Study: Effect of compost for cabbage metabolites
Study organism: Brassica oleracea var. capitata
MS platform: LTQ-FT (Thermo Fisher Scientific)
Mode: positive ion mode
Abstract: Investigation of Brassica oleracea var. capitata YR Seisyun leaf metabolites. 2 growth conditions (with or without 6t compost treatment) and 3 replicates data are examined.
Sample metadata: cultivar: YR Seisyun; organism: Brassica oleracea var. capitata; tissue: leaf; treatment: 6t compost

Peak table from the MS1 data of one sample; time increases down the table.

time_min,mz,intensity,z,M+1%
14.18,502.990,2.3e4,-,-
14.18,408.045,2.1e4,-,-
14.18,328.081,2.0e4,-,-
14.18,310.075,1.9e4,-,-
14.18,442.085,1.3e4,-,-
14.18,310.071,1.3e4,-,-
14.18,1033.344,1.3e4,-,-
14.18,1014.435,1.0e4,-,-
14.22,381.035,1.9e4,-,-
14.22,489.160,1.8e4,-,-
14.22,1121.729,1.1e4,-,-
14.25,1147.756,2.4e4,-,-
14.25,337.160,1.6e4,-,-
14.25,391.284,1.0e4,-,-
14.25,195.087,9.3e3,-,-
14.37,382.029,1.3e4,-,-
14.37,198.185,1.1e4,-,-
14.37,1148.757,1.0e4,-,-
14.37,380.038,1.0e4,-,-
14.40,236.184,4.2e4,-,-
14.40,337.160,3.0e4,-,-
14.40,365.191,1.7e4,-,-
14.40,304.641,1.3e4,-,-
14.40,641.270,9.5e3,-,-
14.43,381.035,1.9e4,-,-
14.43,249.206,1.5e4,-,-
14.43,541.281,1.2e4,-,-
14.47,266.232,3.7e4,-,-
14.47,385.105,1.9e4,-,-
14.47,540.604,8.0e3,-,-
14.50,224.185,1.5e4,-,-
14.50,810.436,1.4e4,-,-
14.53,294.264,1.1e4,-,-
14.53,405.448,8.9e3,-,-
14.58,385.106,3.2e4,-,-
14.58,191.121,1.5e4,-,-
14.61,208.116,4.8e4,-,-
14.61,166.084,4.3e4,-,-
14.64,103.556,2.1e4,-,-
14.67,103.555,2.0e4,-,-
14.67,1495.770,1.9e4,-,-
14.67,223.526,1.3e4,-,-
14.67,1102.622,1.0e4,-,-
14.67,304.645,7.7e3,-,-
14.70,414.285,2.5e4,-,-
14.70,103.557,2.3e4,-,-
14.73,189.017,1.1e4,-,-
14.73,223.521,9.3e3,-,-
14.81,471.089,1.6e4,-,-
14.84,499.116,3.1e4,-,-
14.84,465.063,2.7e4,-,-
14.84,482.083,2.2e4,-,-
14.84,224.185,1.4e4,-,-
14.87,482.074,2.5e4,-,-
14.87,385.096,1.6e4,-,-
14.87,294.264,1.4e4,-,-
14.93,811.401,2.5e4,-,-
14.93,811.900,7.2e3,-,-
14.97,469.353,3.7e4,-,-
14.97,308.000,1.1e4,-,-
15.00,536.197,2.6e4,-,-
15.00,382.029,1.5e4,-,-
15.05,405.209,7.3e3,-,-
15.08,266.232,4.2e4,-,-
15.08,195.087,9.0e3,-,-
15.11,381.035,2.2e4,-,-
15.11,346.095,1.6e4,-,-
15.11,220.115,1.3e4,-,-
15.11,1121.730,1.2e4,-,-
15.11,221.092,9.9e3,-,-
15.11,117.590,8.0e3,-,-
15.14,811.918,2.8e4,-,-
15.14,355.081,1.4e4,-,-
15.14,188.019,1.3e4,-,-
15.14,810.452,7.2e3,2,82
15.17,495.113,9.9e3,-,-
15.17,117.590,7.2e3,-,-
15.20,746.234,2.0e4,-,-
15.20,249.206,1.8e4,-,-
15.20,188.016,1.4e4,-,-
15.20,198.185,1.1e4,-,-
15.23,354.075,4.6e4,-,-
15.23,354.070,3.6e4,-,-
15.23,356.074,2.0e4,-,-
15.23,224.185,1.6e4,-,-
15.23,382.029,1.2e4,-,-
15.23,308.000,1.1e4,-,-
15.23,294.263,9.3e3,-,-
15.28,318.154,3.0e4,-,-
15.28,381.035,2.0e4,-,-
15.28,493.117,8.9e3,-,-
15.34,236.184,4.3e4,-,-
15.34,506.186,2.7e4,-,-
15.34,1101.734,7.6e3,-,-
15.40,503.186,1.4e4,-,-
15.43,818.412,1.9e4,-,-
15.47,382.029,1.8e4,-,-
15.47,811.376,1.7e4,-,-
15.47,610.296,9.1e3,-,-
15.47,189.018,8.3e3,-,-
